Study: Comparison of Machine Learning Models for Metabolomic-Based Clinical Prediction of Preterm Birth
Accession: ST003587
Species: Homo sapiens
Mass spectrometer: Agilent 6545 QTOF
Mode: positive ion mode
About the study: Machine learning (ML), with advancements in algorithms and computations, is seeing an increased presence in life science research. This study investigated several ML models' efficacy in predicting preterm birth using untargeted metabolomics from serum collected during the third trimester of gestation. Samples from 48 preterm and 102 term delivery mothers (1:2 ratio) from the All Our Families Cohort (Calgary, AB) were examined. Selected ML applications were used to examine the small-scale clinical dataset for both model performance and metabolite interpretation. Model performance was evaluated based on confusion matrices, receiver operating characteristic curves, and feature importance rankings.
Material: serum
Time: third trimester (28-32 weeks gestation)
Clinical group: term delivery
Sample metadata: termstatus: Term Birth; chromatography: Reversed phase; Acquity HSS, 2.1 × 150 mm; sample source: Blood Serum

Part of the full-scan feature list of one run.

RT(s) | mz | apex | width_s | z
51 | 198.974 | 4.8e2 | 3 | -
51 | 302.073 | 4.2e2 | 2 | -
51 | 422.880 | 6.9e2 | 2 | -
52 | 284.909 | 9.6e2 | 2 | -
52 | 354.894 | 7.2e2 | 2 | -
52 | 490.868 | 5.7e2 | 1 | -
52 | 682.802 | 5.6e2 | 1 | -
52 | 286.907 | 3.3e2 | 1 | -
52 | 232.896 | 1.2e3 | 2 | -
52 | 410.854 | 1.2e3 | 2 | -
52 | 478.841 | 7.6e2 | 1 | -
52 | 480.839 | 6.7e2 | 1 | -
52 | 269.994 | 4.6e2 | 1 | -
52 | 342.868 | 8.0e2 | 2 | -
52 | 412.852 | 7.6e2 | 2 | -
53 | 134.018 | 9.6e2 | 2 | -
53 | 406.037 | 8.2e2 | 2 | -
53 | 274.881 | 7.9e2 | 2 | -
53 | 164.029 | 6.4e2 | 7 | -
53 | 317.158 | 1.6e3 | 2 | -
53 | 208.891 | 1.2e3 | 1 | -
53 | 297.068 | 8.6e2 | 3 | -
53 | 96.922 | 7.0e2 | 5 | -
54 | 432.692 | 7.6e2 | 3 | -
54 | 140.904 | 3.3e2 | 3 | -
54 | 383.115 | 1.7e3 | 5 | -
54 | 219.027 | 9.0e2 | 5 | -
54 | 129.066 | 4.7e2 | 2 | -
54 | 60.081 | 3.8e2 | 3 | -
55 | 119.090 | 1.5e3 | 2 | -
55 | 372.737 | 1.1e3 | 3 | -
55 | 150.112 | 9.5e2 | 3 | -
55 | 374.734 | 8.1e2 | 4 | -
55 | 106.086 | 7.1e2 | 3 | -
55 | 137.071 | 6.3e2 | 4 | -
55 | 312.781 | 5.9e2 | 4 | -
55 | 316.110 | 5.5e2 | 5 | -
55 | 370.740 | 5.2e2 | 4 | -
55 | 219.145 | 4.6e2 | 2 | -
55 | 254.824 | 1.6e3 | 4 | -
55 | 198.862 | 1.2e3 | 4 | -
55 | 314.778 | 1.1e3 | 4 | -
55 | 258.817 | 9.5e2 | 4 | -
55 | 152.022 | 7.1e2 | 3 | -
55 | 156.042 | 7.1e2 | 4 | -
55 | 430.695 | 6.4e2 | 3 | -
55 | 316.775 | 5.9e2 | 3 | -
55 | 249.107 | 5.6e2 | 3 | -
55 | 138.906 | 5.5e2 | 3 | -
55 | 494.841 | 5.4e2 | 3 | -
55 | 490.651 | 4.1e2 | 3 | -
55 | 231.145 | 3.9e2 | 1 | -
55 | 488.654 | 3.7e2 | 3 | -
55 | 173.114 | 3.6e2 | 3 | -
55 | 492.648 | 3.0e2 | 2 | -
55 | 154.059 | 1.7e3 | 2 | -
55 | 196.865 | 1.3e3 | 4 | -
55 | 82.945 | 9.1e2 | 6 | -
55 | 318.968 | 8.9e2 | 6 | -
55 | 60.055 | 6.5e2 | 3 | -
55 | 320.966 | 5.8e2 | 5 | -
55 | 249.155 | 4.1e2 | 2 | -
56 | 398.005 | 5.7e2 | 6 | -
56 | 376.927 | 5.3e2 | 5 | -
56 | 177.134 | 4.1e2 | 3 | -
56 | 231.043 | 3.4e2 | 1 | -
56 | 200.859 | 4.3e2 | 3 | -
56 | 204.056 | 1.4e3 | 8 | -
56 | 423.185 | 7.8e2 | 2 | -
56 | 274.089 | 5.5e2 | 9 | -
56 | 455.964 | 5.1e2 | 5 | -
56 | 297.152 | 4.7e2 | 2 | -
56 | 263.008 | 4.2e2 | 5 | -
57 | 261.012 | 9.3e2 | 7 | -
57 | 396.008 | 8.6e2 | 6 | -
57 | 358.163 | 8.0e2 | 2 | -
57 | 283.162 | 5.4e2 | 3 | -
57 | 378.924 | 5.0e2 | 5 | -
57 | 453.966 | 4.5e2 | 5 | -
57 | 237.051 | 9.4e2 | 4 | -
57 | 224.043 | 6.6e2 | 3 | -
57 | 110.059 | 1.8e3 | 5 | -
57 | 169.058 | 1.1e3 | 8 | -
58 | 228.171 | 1.2e3 | 3 | -
58 | 147.116 | 5.8e2 | 4 | -
58 | 253.155 | 4.7e2 | 3 | -
58 | 342.211 | 9.2e2 | 3 | -
58 | 261.180 | 8.7e2 | 4 | -
58 | 214.142 | 6.6e2 | 2 | -
58 | 162.050 | 5.2e2 | 3 | -
58 | 116.107 | 4.8e2 | 3 | -
58 | 286.211 | 4.4e2 | 3 | -
58 | 108.080 | 3.8e2 | 2 | -
58 | 143.117 | 8.3e2 | 3 | -
58 | 138.091 | 4.3e2 | 2 | -
58 | 331.110 | 3.5e2 | 5 | -
59 | 276.216 | 1.6e3 | 4 | -
59 | 270.957 | 9.0e2 | 3 | -
59 | 395.302 | 8.1e2 | 3 | -
59 | 100.112 | 7.7e2 | 6 | -
59 | 204.158 | 6.0e2 | 4 | -
59 | 142.047 | 5.1e2 | 7 | -
59 | 123.117 | 4.7e2 | 4 | -
59 | 198.113 | 4.7e2 | 8 | -
59 | 157.097 | 4.3e2 | 5 | -
59 | 328.222 | 4.0e2 | 3 | -
59 | 154.085 | 4.0e2 | 5 | -
59 | 302.129 | 1.5e3 | 4 | -
59 | 188.128 | 1.1e3 | 7 | -
59 | 208.069 | 8.2e2 | 7 | -
59 | 218.175 | 7.7e2 | 4 | -
59 | 134.118 | 7.6e2 | 9 | -
59 | 178.086 | 6.7e2 | 4 | -
59 | 215.176 | 6.5e2 | 4 | -
59 | 172.133 | 6.5e2 | 4 | -
59 | 215.139 | 5.7e2 | 6 | -
59 | 176.101 | 5.0e2 | 8 | -
59 | 439.328 | 4.2e2 | 2 | -
59 | 208.154 | 3.9e2 | 4 | -
59 | 248.976 | 3.2e2 | 2 | -
59 | 186.112 | 1.6e3 | 8 | -
59 | 176.128 | 7.3e2 | 6 | -
59 | 234.169 | 5.7e2 | 6 | -
59 | 148.060 | 5.5e2 | 8 | -
59 | 208.095 | 4.4e2 | 5 | -
59 | 216.975 | 3.0e2 | 4 | -
60 | 203.147 | 1.4e3 | 2 | -
60 | 263.109 | 1.2e3 | 7 | -
60 | 291.104 | 5.4e2 | 8 | -
60 | 216.159 | 4.2e2 | 8 | -
60 | 194.118 | 3.7e2 | 4 | -
60 | 262.128 | 8.8e2 | 8 | -
60 | 282.119 | 6.1e2 | 8 | -
60 | 123.092 | 9.8e2 | 7 | -
60 | 180.101 | 9.0e2 | 6 | -
60 | 186.149 | 6.3e2 | 7 | -
60 | 291.068 | 5.1e2 | 4 | -
60 | 93.055 | 3.7e2 | 6 | -
60 | 252.107 | 3.6e2 | 5 | -
61 | 141.067 | 4.8e2 | 6 | -
61 | 309.129 | 4.6e2 | 6 | -
61 | 204.124 | 4.5e2 | 7 | -
61 | 247.078 | 4.2e2 | 8 | -
61 | 120.065 | 1.3e3 | 8 | -
61 | 131.089 | 1.1e3 | 8 | -
61 | 241.155 | 8.1e2 | 7 | -
61 | 260.113 | 6.8e2 | 8 | -
61 | 129.066 | 5.5e2 | 7 | -
61 | 219.084 | 5.0e2 | 8 | -
61 | 205.048 | 1.1e3 | 8 | -
61 | 90.055 | 6.0e2 | 12 | -
61 | 194.556 | 5.0e2 | 14 | -
61 | 102.055 | 5.0e2 | 12 | -
61 | 224.089 | 3.1e2 | 5 | -
62 | 191.078 | 1.2e3 | 8 | -
62 | 70.065 | 1.0e3 | 7 | -
62 | 170.080 | 8.5e2 | 11 | -
62 | 229.118 | 1.2e3 | 9 | -
62 | 102.127 | 5.4e2 | 5 | -
62 | 240.084 | 4.7e2 | 7 | -
62 | 172.040 | 4.5e2 | 9 | -
62 | 156.138 | 3.9e2 | 3 | -
62 | 134.027 | 1.0e3 | 9 | -
62 | 172.096 | 5.4e2 | 8 | -
62 | 310.071 | 4.3e2 | 9 | -
62 | 151.061 | 3.7e2 | 6 | -
63 | 128.070 | 9.2e2 | 9 | -
63 | 137.046 | 9.1e2 | 11 | -
63 | 159.063 | 5.6e2 | 9 | -
63 | 219.103 | 3.2e2 | 5 | -
63 | 127.047 | 1.3e3 | 8 | -
63 | 133.031 | 1.2e3 | 7 | -
63 | 159.028 | 9.2e2 | 9 | -
63 | 220.118 | 7.9e2 | 9 | -
63 | 284.169 | 6.6e2 | 7 | -
63 | 213.123 | 6.3e2 | 7 | -
63 | 187.109 | 4.5e2 | 8 | -
63 | 232.117 | 3.7e2 | 5 | -
63 | 173.042 | 3.5e2 | 5 | -
63 | 73.084 | 3.2e2 | 4 | -
64 | 192.086 | 9.3e2 | 6 | -
64 | 202.107 | 8.9e2 | 9 | -
64 | 216.098 | 6.8e2 | 9 | -
64 | 217.119 | 5.2e2 | 10 | -
64 | 234.067 | 4.0e2 | 7 | -
64 | 187.057 | 1.8e3 | 13 | -
64 | 136.075 | 1.1e3 | 9 | -
64 | 188.092 | 9.1e2 | 6 | -
64 | 126.055 | 7.2e2 | 8 | -
64 | 140.032 | 6.3e2 | 8 | -
65 | 190.108 | 6.6e2 | 11 | -
65 | 123.044 | 4.5e2 | 8 | -
65 | 104.071 | 4.0e2 | 9 | -
65 | 261.094 | 3.2e2 | 6 | -
65 | 174.113 | 5.8e2 | 9 | -
66 | 96.044 | 9.5e2 | 6 | -
66 | 143.031 | 4.9e2 | 6 | -
66 | 93.054 | 3.5e2 | 7 | -
67 | 158.045 | 1.0e3 | 14 | -
67 | 184.948 | 4.5e2 | 7 | -
67 | 146.081 | 1.4e3 | 8 | -
67 | 223.049 | 1.1e3 | 8 | -
67 | 224.936 | 5.2e2 | 6 | -
67 | 226.934 | 3.2e2 | 3 | -
68 | 182.951 | 1.0e3 | 8 | -
68 | 202.060 | 6.1e2 | 10 | -
68 | 100.075 | 6.0e2 | 7 | -
68 | 98.984 | 1.8e3 | 9 | -
68 | 131.929 | 1.6e3 | 7 | -
68 | 152.031 | 8.0e2 | 5 | -
68 | 166.978 | 5.4e2 | 7 | -
68 | 90.091 | 5.4e2 | 13 | -
68 | 81.009 | 9.6e2 | 7 | -
68 | 172.956 | 4.9e2 | 7 | -
68 | 147.031 | 3.6e2 | 5 | -
69 | 156.036 | 1.3e3 | 9 | -
69 | 229.066 | 1.5e3 | 8 | -
69 | 133.926 | 5.4e2 | 9 | -
69 | 116.963 | 4.1e2 | 5 | -
69 | 321.024 | 3.5e2 | 5 | -
69 | 108.913 | 3.3e2 | 3 | -
69 | 114.025 | 1.1e3 | 6 | -
69 | 85.498 | 9.9e2 | 7 | -
69 | 94.017 | 8.6e2 | 7 | -
69 | 176.550 | 7.2e2 | 6 | -
69 | 169.989 | 3.1e2 | 4 | -
70 | 943.987 | 3.7e2 | 21 | -
70 | 131.001 | 1.7e3 | 7 | -
70 | 313.080 | 1.3e3 | 6 | -
70 | 188.000 | 1.2e3 | 7 | -
70 | 104.039 | 1.1e3 | 7 | -
70 | 112.991 | 8.8e2 | 7 | -
70 | 120.014 | 8.1e2 | 5 | -
70 | 228.978 | 5.0e2 | 6 | -
70 | 88.018 | 4.4e2 | 4 | -
70 | 244.950 | 3.6e2 | 4 | -
70 | 113.030 | 9.8e2 | 7 | -
71 | 215.070 | 1.4e3 | 4 | -
71 | 136.048 | 1.0e3 | 3 | -
71 | 137.019 | 6.5e2 | 6 | -
71 | 56.998 | 3.8e2 | 4 | -
71 | 237.004 | 3.0e2 | 5 | -
71 | 75.010 | 1.9e3 | 6 | -
71 | 286.044 | 6.8e2 | 6 | -
71 | 95.005 | 3.0e2 | 3 | -
71 | 146.973 | 7.2e2 | 6 | -
71 | 157.083 | 7.1e2 | 7 | -
71 | 90.507 | 6.6e2 | 3 | -
71 | 77.513 | 5.9e2 | 5 | -
71 | 132.987 | 4.0e2 | 3 | -
71 | 270.057 | 3.4e2 | 3 | -
71 | 239.018 | 3.1e2 | 6 | -
72 | 191.972 | 7.8e2 | 5 | -
72 | 130.966 | 5.3e2 | 4 | -
72 | 78.529 | 3.6e2 | 4 | -
72 | 193.997 | 1.0e3 | 6 | -
72 | 87.019 | 6.3e2 | 5 | -
72 | 244.994 | 3.8e2 | 3 | -
72 | 95.504 | 3.5e2 | 5 | -
72 | 158.962 | 9.1e2 | 5 | -
72 | 155.030 | 5.8e2 | 4 | -
72 | 161.029 | 4.6e2 | 4 | -
72 | 105.934 | 3.2e2 | 2 | -
72 | 97.007 | 3.2e2 | 3 | -
73 | 191.053 | 1.5e3 | 12 | -
73 | 78.997 | 6.6e2 | 4 | -
73 | 205.047 | 5.2e2 | 3 | -
73 | 182.984 | 4.4e2 | 4 | -
73 | 251.043 | 6.3e2 | 2 | -
73 | 289.020 | 4.6e2 | 4 | -
73 | 249.094 | 4.1e2 | 2 | -
73 | 90.008 | 3.4e2 | 3 | -
73 | 196.042 | 1.0e3 | 5 | -
73 | 248.080 | 6.1e2 | 2 | -
73 | 216.097 | 5.8e2 | 4 | -
74 | 217.067 | 1.4e3 | 9 | -
74 | 284.169 | 7.9e2 | 2 | -
74 | 219.084 | 7.4e2 | 8 | -
74 | 194.619 | 5.6e2 | 3 | -
74 | 111.020 | 5.5e2 | 14 | -
74 | 199.117 | 1.8e3 | 3 | -
74 | 247.078 | 1.0e3 | 7 | -
74 | 287.650 | 9.6e2 | 4 | -
74 | 102.054 | 7.8e2 | 3 | -
74 | 318.079 | 7.7e2 | 3 | -
74 | 219.096 | 7.4e2 | 3 | -
74 | 233.982 | 6.3e2 | 5 | -
74 | 303.030 | 5.5e2 | 5 | -
74 | 227.102 | 4.8e2 | 2 | -
74 | 388.229 | 4.2e2 | 2 | -
74 | 170.081 | 3.4e2 | 1 | -
74 | 98.096 | 3.3e2 | 1 | -
74 | 116.527 | 3.0e2 | 3 | -
74 | 104.053 | 1.8e3 | 3 | -
74 | 148.097 | 1.7e3 | 4 | -
74 | 204.063 | 1.6e3 | 2 | -
74 | 218.174 | 1.5e3 | 4 | -
74 | 218.103 | 1.4e3 | 4 | -
74 | 124.076 | 1.2e3 | 4 | -
74 | 184.094 | 1.1e3 | 4 | -
74 | 298.179 | 1.0e3 | 3 | -
74 | 152.031 | 1.0e3 | 3 | -
74 | 328.222 | 9.5e2 | 4 | -
74 | 203.138 | 8.8e2 | 3 | -
74 | 152.068 | 7.4e2 | 4 | -
74 | 395.303 | 6.8e2 | 3 | -
74 | 184.058 | 6.6e2 | 6 | -
74 | 224.127 | 6.5e2 | 4 | -
74 | 205.067 | 6.2e2 | 4 | -
74 | 258.133 | 6.0e2 | 4 | -
74 | 114.091 | 6.0e2 | 3 | -
74 | 174.080 | 5.9e2 | 7 | -
74 | 204.159 | 5.7e2 | 4 | -
74 | 299.194 | 5.7e2 | 2 | -
74 | 113.034 | 5.1e2 | 3 | -
74 | 260.043 | 5.0e2 | 5 | -
74 | 391.076 | 4.9e2 | 5 | -
74 | 212.128 | 4.8e2 | 6 | -
74 | 323.169 | 4.7e2 | 4 | -
74 | 122.096 | 4.6e2 | 5 | -
74 | 326.242 | 4.5e2 | 3 | -
74 | 252.987 | 4.5e2 | 4 | -
74 | 247.128 | 4.5e2 | 2 | -
74 | 287.195 | 4.5e2 | 3 | -
74 | 296.123 | 4.4e2 | 2 | -
74 | 221.063 | 4.3e2 | 2 | -
74 | 266.158 | 4.1e2 | 2 | -
74 | 172.096 | 4.0e2 | 4 | -
74 | 389.062 | 3.9e2 | 4 | -
74 | 126.054 | 3.8e2 | 7 | -
74 | 405.025 | 3.7e2 | 2 | -
74 | 201.122 | 3.6e2 | 2 | -
74 | 348.163 | 3.5e2 | 1 | -
74 | 190.143 | 3.2e2 | 5 | -
74 | 234.097 | 3.2e2 | 2 | -
74 | 269.086 | 3.1e2 | 2 | -
74 | 219.134 | 3.1e2 | 2 | -
74 | 230.111 | 3.0e2 | 2 | -
75 | 215.175 | 1.7e3 | 3 | -
75 | 208.154 | 1.6e3 | 4 | -
75 | 344.132 | 1.5e3 | 3 | -
75 | 299.029 | 1.4e3 | 5 | -
75 | 184.095 | 1.3e3 | 4 | -
75 | 186.112 | 1.3e3 | 3 | -
75 | 153.040 | 1.2e3 | 3 | -
75 | 153.065 | 1.2e3 | 4 | -
75 | 176.091 | 1.2e3 | 3 | -
75 | 128.070 | 1.1e3 | 3 | -
75 | 196.096 | 1.0e3 | 4 | -
75 | 200.164 | 1.0e3 | 4 | -
75 | 160.107 | 9.7e2 | 4 | -
75 | 318.118 | 9.5e2 | 2 | -
75 | 204.124 | 9.0e2 | 3 | -
75 | 215.139 | 8.6e2 | 3 | -
75 | 159.063 | 8.5e2 | 6 | -
75 | 100.075 | 8.2e2 | 6 | -
75 | 172.040 | 7.9e2 | 6 | -
75 | 303.226 | 7.5e2 | 2 | -
75 | 139.075 | 7.3e2 | 4 | -
75 | 84.044 | 7.3e2 | 3 | -
75 | 213.036 | 6.9e2 | 4 | -
75 | 307.185 | 6.6e2 | 2 | -
75 | 110.059 | 6.6e2 | 3 | -
75 | 175.113 | 6.4e2 | 3 | -
75 | 191.019 | 6.2e2 | 3 | -
75 | 226.107 | 5.9e2 | 3 | -
75 | 267.058 | 5.7e2 | 3 | -
75 | 185.165 | 5.4e2 | 3 | -
75 | 200.127 | 5.3e2 | 4 | -
75 | 225.159 | 5.0e2 | 3 | -
75 | 170.118 | 4.9e2 | 4 | -
75 | 212.999 | 4.9e2 | 3 | -
75 | 245.150 | 4.8e2 | 2 | -
75 | 254.102 | 4.7e2 | 2 | -
75 | 115.075 | 4.4e2 | 5 | -
75 | 188.093 | 4.4e2 | 3 | -
75 | 232.122 | 4.3e2 | 4 | -
75 | 259.130 | 4.3e2 | 2 | -
75 | 190.052 | 4.3e2 | 2 | -
75 | 140.080 | 4.1e2 | 2 | -
75 | 310.146 | 4.1e2 | 2 | -
75 | 227.139 | 4.1e2 | 3 | -
75 | 230.064 | 4.0e2 | 4 | -
75 | 185.091 | 3.9e2 | 3 | -
75 | 357.164 | 3.9e2 | 1 | -
75 | 293.169 | 3.6e2 | 2 | -
75 | 306.048 | 3.6e2 | 3 | -
75 | 381.136 | 3.6e2 | 2 | -
75 | 157.097 | 3.3e2 | 2 | -
75 | 162.076 | 3.3e2 | 2 | -
75 | 214.003 | 3.2e2 | 2 | -
75 | 69.069 | 3.1e2 | 2 | -
75 | 208.094 | 3.0e2 | 6 | -
75 | 316.136 | 1.8e3 | 4 | -
75 | 174.991 | 1.5e3 | 6 | -
75 | 217.100 | 1.4e3 | 5 | -
75 | 269.185 | 1.2e3 | 4 | -
75 | 116.106 | 1.1e3 | 4 | -
75 | 125.071 | 9.3e2 | 4 | -
75 | 172.133 | 8.9e2 | 4 | -
